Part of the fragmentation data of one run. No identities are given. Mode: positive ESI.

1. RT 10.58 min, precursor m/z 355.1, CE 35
strong (>30%): 162.6

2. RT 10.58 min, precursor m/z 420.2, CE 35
strong (>30%): 294.6
medium (5-30%): 204.7 240.5 252.7 258.6 270.7 384.7 402.5
weak (<5%): 269.9 276.8

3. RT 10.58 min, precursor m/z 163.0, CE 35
strong (>30%): 162.7
weak (<5%): 121.0 127.0

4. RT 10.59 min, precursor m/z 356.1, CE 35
strong (>30%): 162.7 163.6

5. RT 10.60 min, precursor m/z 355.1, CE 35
strong (>30%): 162.7

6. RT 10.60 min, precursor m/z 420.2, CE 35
strong (>30%): 294.6
medium (5-30%): 204.8 252.8 258.8 270.5 384.7 402.3
weak (<5%): 240.2 240.8 276.8

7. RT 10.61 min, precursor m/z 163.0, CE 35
strong (>30%): 162.7
weak (<5%): 103.0 112.9

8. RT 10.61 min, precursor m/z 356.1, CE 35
strong (>30%): 162.7 163.7

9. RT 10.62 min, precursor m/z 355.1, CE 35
strong (>30%): 162.7

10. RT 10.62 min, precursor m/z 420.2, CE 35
strong (>30%): 294.5
medium (5-30%): 204.8 240.8 252.8 258.6 270.6 401.9 402.6
weak (<5%): 276.7 384.7

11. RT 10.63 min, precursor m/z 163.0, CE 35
strong (>30%): 162.7
weak (<5%): 84.9 88.9 142.2 154.9

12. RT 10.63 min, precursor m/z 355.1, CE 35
strong (>30%): 162.8 163.7

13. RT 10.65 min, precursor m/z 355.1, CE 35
strong (>30%): 162.6

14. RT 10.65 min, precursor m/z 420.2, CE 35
strong (>30%): 294.6
medium (5-30%): 204.7 240.5 252.6 258.6 270.4 384.7 401.8 402.5
weak (<5%): 276.6

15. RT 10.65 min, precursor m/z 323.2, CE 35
strong (>30%): 322.8

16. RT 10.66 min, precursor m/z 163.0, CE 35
strong (>30%): 162.7
weak (<5%): 119.0 142.1 154.9

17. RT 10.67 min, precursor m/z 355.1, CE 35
strong (>30%): 162.7

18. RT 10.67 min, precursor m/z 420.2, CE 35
strong (>30%): 294.6
medium (5-30%): 204.7 240.7 258.8 270.1 270.8 401.9 402.5
weak (<5%): 252.7 384.6

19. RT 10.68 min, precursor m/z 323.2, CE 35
strong (>30%): 322.8

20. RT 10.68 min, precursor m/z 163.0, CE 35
strong (>30%): 162.7

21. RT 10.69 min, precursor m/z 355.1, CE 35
strong (>30%): 162.7

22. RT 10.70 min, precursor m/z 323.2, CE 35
strong (>30%): 322.8

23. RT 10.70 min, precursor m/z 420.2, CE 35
strong (>30%): 294.6
medium (5-30%): 204.7 240.7 252.5 258.8 270.5 384.5 402.5
weak (<5%): 258.2 287.8

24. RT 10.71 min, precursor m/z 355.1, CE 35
strong (>30%): 162.7 163.7

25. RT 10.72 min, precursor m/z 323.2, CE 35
strong (>30%): 322.8

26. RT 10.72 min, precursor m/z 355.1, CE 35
strong (>30%): 162.7

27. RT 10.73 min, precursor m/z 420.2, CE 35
strong (>30%): 240.7 294.6
medium (5-30%): 204.8 222.6 252.6 258.8 270.5 384.5 402.4
weak (<5%): 258.1

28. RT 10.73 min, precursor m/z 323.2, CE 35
strong (>30%): 305.7
medium (5-30%): 159.8 233.4 239.5 264.9 277.7 278.9 281.9 288.8 306.5

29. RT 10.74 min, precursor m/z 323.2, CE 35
strong (>30%): 322.8

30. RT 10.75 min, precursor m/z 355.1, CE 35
strong (>30%): 162.7

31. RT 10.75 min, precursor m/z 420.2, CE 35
strong (>30%): 240.6 294.7
medium (5-30%): 204.6 222.6 258.5 270.5 276.6 384.8 402.4
weak (<5%): 252.6

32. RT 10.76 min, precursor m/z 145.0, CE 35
strong (>30%): 96.9 102.9

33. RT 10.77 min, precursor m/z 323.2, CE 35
strong (>30%): 322.8

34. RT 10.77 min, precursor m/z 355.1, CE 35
strong (>30%): 162.6

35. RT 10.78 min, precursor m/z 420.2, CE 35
strong (>30%): 240.6 294.6
medium (5-30%): 222.6 258.7 270.6 384.6 402.4
weak (<5%): 204.8 252.6 257.9

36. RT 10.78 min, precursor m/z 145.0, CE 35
strong (>30%): 144.7

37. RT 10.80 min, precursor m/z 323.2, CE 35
strong (>30%): 322.8

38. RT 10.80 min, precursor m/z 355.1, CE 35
strong (>30%): 162.7

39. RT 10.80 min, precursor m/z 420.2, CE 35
strong (>30%): 240.6
medium (5-30%): 222.7 270.7 294.6 402.6
weak (<5%): 257.8 258.7 384.6 402.0

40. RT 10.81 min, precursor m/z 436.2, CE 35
strong (>30%): 294.6
medium (5-30%): 238.7 258.5 268.7 418.0
weak (<5%): 240.6 256.5 286.4 390.7 418.7

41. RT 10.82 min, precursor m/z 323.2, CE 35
strong (>30%): 322.8

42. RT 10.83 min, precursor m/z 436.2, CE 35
strong (>30%): 294.6
medium (5-30%): 238.7 258.7 268.8 390.8 418.3
weak (<5%): 220.8 240.6 256.6 286.6

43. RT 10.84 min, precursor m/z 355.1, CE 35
strong (>30%): 162.7
weak (<5%): 175.8

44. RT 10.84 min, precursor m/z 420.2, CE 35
strong (>30%): 240.7 419.8
medium (5-30%): 222.6 294.6 384.7 402.4
weak (<5%): 257.6 258.7 270.4

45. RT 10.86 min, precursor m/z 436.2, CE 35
strong (>30%): 294.6
medium (5-30%): 238.7 256.5 258.5 268.7 286.6 390.7 417.8 418.5
weak (<5%): 220.6

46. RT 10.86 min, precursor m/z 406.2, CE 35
strong (>30%): 208.7
medium (5-30%): 388.5
weak (<5%): 370.6 387.7

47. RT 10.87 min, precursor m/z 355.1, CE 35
strong (>30%): 162.7
medium (5-30%): 175.7
weak (<5%): 174.6 336.8

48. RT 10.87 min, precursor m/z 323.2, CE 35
strong (>30%): 322.8
weak (<5%): 304.8

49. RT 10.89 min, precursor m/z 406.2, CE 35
strong (>30%): 208.7
medium (5-30%): 388.0 405.9

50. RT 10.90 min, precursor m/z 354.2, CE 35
strong (>30%): 174.6
medium (5-30%): 156.7 336.4
weak (<5%): 191.7 335.4

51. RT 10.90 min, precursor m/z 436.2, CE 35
strong (>30%): 294.6
medium (5-30%): 238.6 256.7 258.6 268.7 390.7 418.4
weak (<5%): 273.8 286.5 417.6

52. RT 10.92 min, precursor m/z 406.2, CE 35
strong (>30%): 208.7
medium (5-30%): 388.0
weak (<5%): 370.7 405.9

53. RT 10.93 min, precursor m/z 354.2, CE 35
strong (>30%): 174.6
medium (5-30%): 156.7 191.7 336.4
weak (<5%): 282.8 335.3

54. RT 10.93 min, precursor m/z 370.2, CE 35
strong (>30%): 334.8 352.5
medium (5-30%): 351.7
weak (<5%): 176.8

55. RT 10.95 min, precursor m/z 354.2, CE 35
strong (>30%): 174.6
medium (5-30%): 156.8 336.3
weak (<5%): 191.8

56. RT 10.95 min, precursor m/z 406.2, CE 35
strong (>30%): 208.7
medium (5-30%): 388.1
weak (<5%): 226.7 405.8

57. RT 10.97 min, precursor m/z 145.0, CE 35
strong (>30%): 144.7

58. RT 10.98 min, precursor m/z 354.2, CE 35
strong (>30%): 174.6
medium (5-30%): 156.8 336.5
weak (<5%): 191.8 335.8

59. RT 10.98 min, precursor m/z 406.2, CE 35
strong (>30%): 208.7
medium (5-30%): 226.8 405.8
weak (<5%): 370.5 387.6 388.4

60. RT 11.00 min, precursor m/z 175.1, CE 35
strong (>30%): 156.8

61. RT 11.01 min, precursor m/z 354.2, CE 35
strong (>30%): 174.7
medium (5-30%): 156.8 336.5
weak (<5%): 191.7 335.8

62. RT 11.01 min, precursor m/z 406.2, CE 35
strong (>30%): 208.7
medium (5-30%): 226.8 388.3 405.9
weak (<5%): 387.2

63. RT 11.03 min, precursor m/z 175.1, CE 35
strong (>30%): 156.7

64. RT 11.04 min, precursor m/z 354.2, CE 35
strong (>30%): 174.6
medium (5-30%): 156.8 191.7 336.5
weak (<5%): 335.6

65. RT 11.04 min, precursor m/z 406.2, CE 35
strong (>30%): 208.7
medium (5-30%): 226.6 388.1
weak (<5%): 370.7

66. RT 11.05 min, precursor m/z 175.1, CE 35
strong (>30%): 156.7
weak (<5%): 116.9

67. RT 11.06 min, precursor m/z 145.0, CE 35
strong (>30%): 144.6

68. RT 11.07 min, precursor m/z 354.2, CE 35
strong (>30%): 174.6
medium (5-30%): 156.7 336.5
weak (<5%): 191.7 335.4

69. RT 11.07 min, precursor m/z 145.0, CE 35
strong (>30%): 96.0

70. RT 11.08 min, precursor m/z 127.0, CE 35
strong (>30%): 126.7
weak (<5%): 115.0

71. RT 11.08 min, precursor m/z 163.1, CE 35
strong (>30%): 162.7
weak (<5%): 144.6

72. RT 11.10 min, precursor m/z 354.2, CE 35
strong (>30%): 174.6
medium (5-30%): 156.7 336.4
weak (<5%): 191.7

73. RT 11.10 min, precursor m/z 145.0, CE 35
strong (>30%): 144.7
weak (<5%): 118.9 131.9

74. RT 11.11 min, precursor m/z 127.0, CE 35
strong (>30%): 126.6

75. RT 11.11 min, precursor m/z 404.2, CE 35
strong (>30%): 224.7
medium (5-30%): 179.8 206.9 385.4 386.3
weak (<5%): 241.6

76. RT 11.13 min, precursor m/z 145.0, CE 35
strong (>30%): 144.7

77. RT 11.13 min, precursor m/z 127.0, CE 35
strong (>30%): 126.7
weak (<5%): 105.9

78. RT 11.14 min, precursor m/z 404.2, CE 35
strong (>30%): 224.7
medium (5-30%): 179.7 206.7 241.5 385.9 386.5 403.8

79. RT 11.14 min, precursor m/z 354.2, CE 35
strong (>30%): 174.6
medium (5-30%): 156.7 336.4
weak (<5%): 191.7 282.8 318.7

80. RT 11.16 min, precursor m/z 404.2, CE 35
strong (>30%): 224.6
medium (5-30%): 179.6 206.7 386.3 403.8
weak (<5%): 241.4 385.5

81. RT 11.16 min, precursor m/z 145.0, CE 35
strong (>30%): 142.2

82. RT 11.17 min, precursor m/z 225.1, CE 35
strong (>30%): 224.7
weak (<5%): 178.9 206.7

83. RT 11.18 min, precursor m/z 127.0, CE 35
strong (>30%): 126.6

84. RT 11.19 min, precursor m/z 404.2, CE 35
strong (>30%): 224.7
medium (5-30%): 179.8 206.8 385.6 386.3 403.8
weak (<5%): 241.6

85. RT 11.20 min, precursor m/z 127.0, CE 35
strong (>30%): 126.8

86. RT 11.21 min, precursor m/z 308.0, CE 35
strong (>30%): 307.7
weak (<5%): 168.9 243.9 247.8 248.7 254.2 262.0 266.7 279.8 289.8

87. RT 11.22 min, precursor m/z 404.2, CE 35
strong (>30%): 224.7
medium (5-30%): 179.7 206.8 386.1
weak (<5%): 241.7

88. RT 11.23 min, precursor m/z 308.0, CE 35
strong (>30%): 262.3 290.8
medium (5-30%): 122.9 199.1 230.8 233.8 244.8 263.0 276.9 287.0

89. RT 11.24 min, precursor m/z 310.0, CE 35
strong (>30%): 309.7
weak (<5%): 291.8

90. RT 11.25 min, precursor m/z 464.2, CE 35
strong (>30%): 284.7 324.6
medium (5-30%): 162.6 446.4
weak (<5%): 144.6 230.8 248.6 445.5

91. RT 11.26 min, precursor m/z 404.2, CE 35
strong (>30%): 224.7
medium (5-30%): 179.7 206.8 386.1 403.8
weak (<5%): 241.7 340.8 358.7 368.8

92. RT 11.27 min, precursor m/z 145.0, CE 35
strong (>30%): 144.8
weak (<5%): 98.9 133.8

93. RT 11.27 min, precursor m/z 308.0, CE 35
strong (>30%): 307.7

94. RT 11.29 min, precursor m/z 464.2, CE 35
strong (>30%): 284.6 324.7
medium (5-30%): 162.6 446.4
weak (<5%): 144.5 230.6 248.7 445.5

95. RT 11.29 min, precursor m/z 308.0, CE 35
strong (>30%): 307.7
weak (<5%): 146.9 244.8 248.9 262.8 266.7 287.3 289.0 289.8 290.9

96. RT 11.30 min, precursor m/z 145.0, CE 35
strong (>30%): 144.6

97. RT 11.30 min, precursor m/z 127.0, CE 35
strong (>30%): 126.6

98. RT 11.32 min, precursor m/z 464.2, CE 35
strong (>30%): 284.7 324.7
medium (5-30%): 162.6 446.5
weak (<5%): 144.7 230.8 248.7 288.5 324.0

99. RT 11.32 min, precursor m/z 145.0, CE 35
strong (>30%): 144.6

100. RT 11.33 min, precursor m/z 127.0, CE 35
strong (>30%): 126.7
weak (<5%): 117.9

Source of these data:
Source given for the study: Solanum lycopersicum
MS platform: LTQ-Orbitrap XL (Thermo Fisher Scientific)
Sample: organism: Solanum lycopersicum; dev stage: stage 2 fruit; ecotype: Micro-Tom; tissue: fruit; cultivar: Micro-Tom
Title: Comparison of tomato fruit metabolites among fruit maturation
